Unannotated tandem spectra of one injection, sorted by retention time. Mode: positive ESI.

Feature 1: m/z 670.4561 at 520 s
Major (> 10 %): [670.456]
Minor (≤ 10 %): [226.948 / 283.263 / 311.291 / 449.283 / 667.417]

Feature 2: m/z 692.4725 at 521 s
Major (> 10 %): [184.071 / 692.470]
Minor (≤ 10 %): [185.078 / 216.927 / 226.952 / 549.486]

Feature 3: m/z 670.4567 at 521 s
Major (> 10 %): [670.458]
Minor (≤ 10 %): [184.073 / 186.125 / 283.258 / 311.261 / 311.296 / 667.420 / 668.409 / 668.632]

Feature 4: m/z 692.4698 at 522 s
Major (> 10 %): [184.072 / 692.470]
Minor (≤ 10 %): [185.078 / 226.952]

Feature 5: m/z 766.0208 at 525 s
Major (> 10 %): [184.073 / 707.501 / 766.023]
Minor (≤ 10 %): [146.981 / 164.008 / 185.076 / 186.078 / 577.519 / 578.524 / 625.517 / 627.533 / 708.503 / 764.518]

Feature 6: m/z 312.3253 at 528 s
Major (> 10 %): [88.077 / 312.324]
Minor (≤ 10 %): [184.886]

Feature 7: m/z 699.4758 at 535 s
Major (> 10 %): [184.071 / 699.477]
Minor (≤ 10 %): [117.095 / 279.264 / 313.273 / 329.241 / 337.273 / 339.287 / 340.293 / 364.270 / 389.246 / 447.281 / 559.514 / 563.379 / 664.443 / 674.432 / 679.457 / 696.462]

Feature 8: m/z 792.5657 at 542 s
Major (> 10 %): [146.980 / 184.072 / 604.538 / 605.548 / 606.550 / 651.532 / 652.534 / 731.496 / 733.510 / 734.514 / 790.564]
Minor (≤ 10 %): [185.075 / 341.303 / 587.533 / 603.531 / 607.551 / 609.516 / 732.499]

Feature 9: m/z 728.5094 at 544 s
Major (> 10 %): [146.981 / 184.072 / 337.270 / 339.288 / 340.294 / 523.474 / 524.476 / 545.453 / 546.451 / 585.526 / 669.447 / 670.445 / 728.506]
Minor (≤ 10 %): [338.278 / 362.274 / 542.492 / 668.493 / 726.557]

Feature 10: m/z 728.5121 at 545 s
Major (> 10 %): [86.098 / 146.981 / 184.071 / 337.271 / 338.275 / 339.287 / 523.469 / 545.450 / 546.456 / 669.445 / 670.447]
Minor (≤ 10 %): [340.295 / 361.273 / 392.294 / 524.470 / 587.531 / 668.494 / 725.486]

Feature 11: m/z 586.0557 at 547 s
Major (> 10 %): [586.051]
Minor (≤ 10 %): [558.018]

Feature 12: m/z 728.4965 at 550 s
Major (> 10 %): [146.980 / 184.072 / 337.272 / 339.287 / 728.496]
Minor (≤ 10 %): [95.086 / 109.098 / 338.275 / 340.288 / 523.471 / 545.450 / 546.465 / 585.521 / 668.490 / 669.446 / 670.447 / 725.488 / 726.527]

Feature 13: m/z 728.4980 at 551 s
Major (> 10 %): [146.981 / 184.072 / 337.270 / 339.287 / 728.495]
Minor (≤ 10 %): [86.097 / 338.272 / 340.289 / 523.469 / 524.469 / 545.448 / 585.523 / 669.441 / 670.444 / 725.498]

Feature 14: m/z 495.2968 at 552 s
Major (> 10 %): [495.297]
Minor (≤ 10 %): [90.979 / 158.962 / 226.951 / 363.199 / 492.546]

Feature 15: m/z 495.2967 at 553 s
Major (> 10 %): [495.296]
Minor (≤ 10 %): [90.978 / 158.963 / 184.886 / 419.250 / 492.547]

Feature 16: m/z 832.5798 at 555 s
Major (> 10 %): [86.097 / 146.981 / 164.990 / 184.072 / 625.513 / 627.525 / 647.497 / 648.499 / 649.512 / 650.513 / 651.526 / 771.487 / 772.491 / 773.504 / 774.511 / 775.516 / 830.559 / 832.576]

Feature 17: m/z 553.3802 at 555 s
Major (> 10 %): [550.630 / 551.339 / 553.378]
Minor (≤ 10 %): [551.634]

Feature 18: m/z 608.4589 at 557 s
Major (> 10 %): [104.107 / 184.071 / 605.398 / 605.733 / 606.068 / 606.406 / 608.462]
Minor (≤ 10 %): [185.075 / 590.450 / 605.681 / 606.731]

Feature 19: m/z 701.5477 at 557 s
Major (> 10 %): [184.071 / 698.455 / 698.790]
Minor (≤ 10 %): [226.951 / 337.269 / 339.288 / 698.120 / 699.128]

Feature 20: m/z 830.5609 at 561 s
Major (> 10 %): [86.097 / 146.980 / 164.991 / 184.071 / 625.513 / 627.529 / 647.496 / 648.499 / 649.512 / 650.513 / 771.485 / 772.490 / 773.501 / 774.501 / 830.559]
Minor (≤ 10 %): [489.235 / 651.526 / 775.522]

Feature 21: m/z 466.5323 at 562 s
Major (> 10 %): [466.532]
Minor (≤ 10 %): [466.426]

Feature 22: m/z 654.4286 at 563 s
Major (> 10 %): [654.433]
Minor (≤ 10 %): [283.263 / 297.279 / 311.287]

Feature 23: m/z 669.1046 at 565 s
Major (> 10 %): [283.260 / 311.290 / 669.104]
Minor (≤ 10 %): [158.960 / 226.947 / 312.292 / 666.442 / 666.598]

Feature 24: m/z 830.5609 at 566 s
Major (> 10 %): [86.097 / 146.980 / 184.070 / 627.528 / 647.495 / 648.502 / 649.509 / 650.515 / 771.484 / 772.489 / 773.502 / 774.505 / 830.560]
Minor (≤ 10 %): [625.513 / 650.575 / 651.521 / 775.512 / 776.588]

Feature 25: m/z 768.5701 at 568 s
Major (> 10 %): [146.980 / 184.070 / 627.531 / 628.531 / 707.492 / 708.494 / 709.507 / 766.565 / 768.576]
Minor (≤ 10 %): [86.098 / 185.073 / 226.947 / 341.301 / 561.521 / 563.529 / 564.540 / 583.500 / 710.506]

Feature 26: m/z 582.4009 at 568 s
Major (> 10 %): [582.395]
Minor (≤ 10 %): [184.075 / 242.845 / 243.938 / 252.871]

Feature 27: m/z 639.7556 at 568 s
Major (> 10 %): [255.227 / 283.261 / 311.290 / 639.751]
Minor (≤ 10 %): [284.264 / 390.249]

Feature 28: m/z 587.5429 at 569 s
Major (> 10 %): [587.543]
Minor (≤ 10 %): [558.009 / 585.382 / 585.709 / 586.042]

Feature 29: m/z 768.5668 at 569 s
Major (> 10 %): [146.980 / 184.071 / 341.301 / 627.530 / 628.535 / 707.492 / 708.494 / 709.503 / 710.508 / 766.564]
Minor (≤ 10 %): [86.097 / 226.947 / 561.519 / 562.525 / 563.536 / 583.505 / 585.519 / 629.539]

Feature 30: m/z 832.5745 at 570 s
Major (> 10 %): [86.097 / 146.980 / 184.071 / 207.997 / 627.526 / 647.496 / 648.497 / 649.511 / 650.512 / 651.523 / 771.486 / 772.490 / 773.498 / 774.510 / 775.513 / 830.558 / 831.064 / 832.570]

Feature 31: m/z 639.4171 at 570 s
Major (> 10 %): [283.258 / 311.289 / 639.421]
Minor (≤ 10 %): [226.947 / 255.229 / 284.264]

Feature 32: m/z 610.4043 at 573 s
Major (> 10 %): [184.070 / 608.456 / 610.402]
Minor (≤ 10 %): [282.277 / 283.255 / 299.298 / 310.308 / 327.341 / 565.562]

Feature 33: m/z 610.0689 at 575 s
Major (> 10 %): [104.106 / 184.071 / 282.279 / 608.456 / 610.065]
Minor (≤ 10 %): [185.075 / 200.947 / 283.257 / 310.306 / 327.333 / 565.561]

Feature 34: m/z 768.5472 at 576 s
Major (> 10 %): [146.980 / 184.071 / 341.300 / 627.527 / 628.530 / 629.536 / 707.489 / 708.498 / 709.507 / 710.507 / 766.497 / 766.562]
Minor (≤ 10 %): [185.075 / 203.177 / 342.304 / 563.530 / 766.166 / 766.832]

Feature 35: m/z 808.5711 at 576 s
Major (> 10 %): [146.980 / 184.070 / 808.569]
Minor (≤ 10 %): [86.098 / 185.073 / 207.995 / 603.532 / 621.477 / 622.480 / 623.490 / 625.511 / 747.483 / 749.506 / 750.504 / 805.542 / 806.555]

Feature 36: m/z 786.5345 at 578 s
Major (> 10 %): [146.980 / 184.070 / 783.560 / 786.531]
Minor (≤ 10 %): [164.007 / 185.073 / 577.512 / 578.512 / 599.491 / 600.495 / 603.525 / 605.543 / 647.496 / 723.484 / 724.489 / 725.492 / 782.554 / 784.565]

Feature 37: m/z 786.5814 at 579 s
Major (> 10 %): [146.980 / 184.070 / 724.489 / 783.560]
Minor (≤ 10 %): [164.006 / 185.074 / 577.510 / 578.513 / 599.492 / 600.498 / 603.523 / 605.541 / 649.512 / 723.482 / 725.490 / 782.558 / 784.568 / 786.586]

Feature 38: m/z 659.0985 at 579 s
Major (> 10 %): [658.766 / 659.101 / 659.427]
Minor (≤ 10 %): [658.375 / 658.678 / 658.893]

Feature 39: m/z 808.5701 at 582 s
Major (> 10 %): [146.979 / 184.070 / 207.994 / 623.490 / 806.554 / 808.569]
Minor (≤ 10 %): [86.098 / 185.072 / 601.508 / 603.526 / 624.493 / 625.510 / 626.514 / 747.482 / 748.487 / 749.496 / 750.502 / 805.540]

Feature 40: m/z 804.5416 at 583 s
Major (> 10 %): [86.096 / 146.980 / 164.989 / 184.070 / 226.946 / 601.516 / 621.478 / 622.478 / 623.492 / 624.497 / 625.505 / 745.466 / 746.466 / 747.480 / 748.488 / 749.497 / 804.537]
Minor (≤ 10 %): [800.854]

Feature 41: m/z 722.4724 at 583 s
Major (> 10 %): [184.070 / 578.513 / 722.469]
Minor (≤ 10 %): [185.072 / 311.288 / 339.321 / 720.583]

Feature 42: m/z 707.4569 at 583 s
Major (> 10 %): [184.070 / 707.458]
Minor (≤ 10 %): [185.076 / 313.267 / 528.475 / 563.536 / 652.474 / 705.438 / 705.569]

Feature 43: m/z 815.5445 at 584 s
Major (> 10 %): [184.070 / 207.994 / 812.512 / 815.550]
Minor (≤ 10 %): [146.980 / 185.073 / 341.302 / 605.538 / 627.522 / 629.536 / 630.550 / 631.555 / 755.491 / 759.519 / 812.600 / 813.502]

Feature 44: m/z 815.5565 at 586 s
Major (> 10 %): [184.071 / 207.993 / 815.552]
Minor (≤ 10 %): [146.979 / 185.072 / 226.947 / 605.539 / 627.524 / 629.546 / 630.546 / 812.509 / 813.517]

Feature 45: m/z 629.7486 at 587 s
Major (> 10 %): [226.947 / 629.748]
Minor (≤ 10 %): [158.962]

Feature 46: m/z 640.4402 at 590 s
Major (> 10 %): [283.259 / 638.746 / 640.437]
Minor (≤ 10 %): [311.286 / 614.737 / 615.072]

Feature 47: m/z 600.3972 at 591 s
Major (> 10 %): [90.975 / 158.962 / 226.948 / 600.396]
Minor (≤ 10 %): [129.988 / 598.387]

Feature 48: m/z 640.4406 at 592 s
Major (> 10 %): [640.439]
Minor (≤ 10 %): [129.987 / 145.103 / 158.961 / 255.226 / 283.260 / 284.257 / 311.291 / 615.075 / 638.743]

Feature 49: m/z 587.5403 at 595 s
Major (> 10 %): [585.384 / 585.721 / 587.541]
Minor (≤ 10 %): [90.977 / 226.952 / 585.296]

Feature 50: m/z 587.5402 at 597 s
Major (> 10 %): [585.387 / 585.723 / 587.543]
Minor (≤ 10 %): [158.965 / 226.949]

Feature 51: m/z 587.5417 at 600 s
Major (> 10 %): [585.388 / 585.721 / 587.542]
Minor (≤ 10 %): [90.978 / 226.947 / 585.482]

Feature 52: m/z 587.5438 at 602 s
Major (> 10 %): [587.543]
Minor (≤ 10 %): [216.919 / 226.948 / 558.011 / 584.454 / 585.394 / 585.463 / 585.726]

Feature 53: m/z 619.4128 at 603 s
Major (> 10 %): [393.964 / 413.970 / 415.964 / 455.981 / 475.986 / 477.983 / 539.998 / 558.007 / 619.411]
Minor (≤ 10 %): [289.940 / 331.949 / 333.947 / 351.952 / 353.949 / 411.978 / 457.973 / 541.002 / 602.019]

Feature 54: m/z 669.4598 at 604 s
Major (> 10 %): [158.962 / 226.947 / 283.260 / 311.290 / 669.458]
Minor (≤ 10 %): [312.293 / 667.920]

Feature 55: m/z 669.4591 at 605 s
Major (> 10 %): [226.947 / 283.258 / 311.289 / 669.460]
Minor (≤ 10 %): [90.977 / 129.986 / 158.962 / 265.962 / 622.022 / 649.096]

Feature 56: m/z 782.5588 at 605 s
Major (> 10 %): [146.980 / 184.070 / 597.479 / 598.480 / 599.492 / 721.466 / 722.473 / 723.486 / 780.542 / 782.557]
Minor (≤ 10 %): [86.098 / 164.989 / 575.498 / 576.505 / 577.514 / 600.497 / 724.491 / 761.176]

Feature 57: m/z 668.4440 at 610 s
Major (> 10 %): [90.977 / 158.962 / 226.949 / 283.260 / 668.440]
Minor (≤ 10 %): [129.983 / 284.259 / 311.292 / 312.292 / 622.026]

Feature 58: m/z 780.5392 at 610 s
Major (> 10 %): [146.980 / 184.070 / 226.948 / 575.496 / 576.499 / 577.507 / 597.474 / 598.486 / 599.492 / 721.466 / 722.473 / 723.483 / 780.542]
Minor (≤ 10 %): [164.989 / 389.297 / 724.479 / 761.484 / 777.835]

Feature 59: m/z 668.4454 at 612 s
Major (> 10 %): [158.961 / 226.947 / 283.261 / 311.290 / 668.441]
Minor (≤ 10 %): [90.976 / 283.230 / 312.308]

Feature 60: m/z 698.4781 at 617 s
Major (> 10 %): [158.963 / 226.948 / 698.480]
Minor (≤ 10 %): [430.901 / 696.795]

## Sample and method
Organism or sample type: Mus musculus
Mass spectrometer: impact
Preparation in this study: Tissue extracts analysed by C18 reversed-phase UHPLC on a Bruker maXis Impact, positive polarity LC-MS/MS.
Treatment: Candida colonization
Material: vagina
Method: C18 RP-UHPLC positive maXis Impact
Keywords: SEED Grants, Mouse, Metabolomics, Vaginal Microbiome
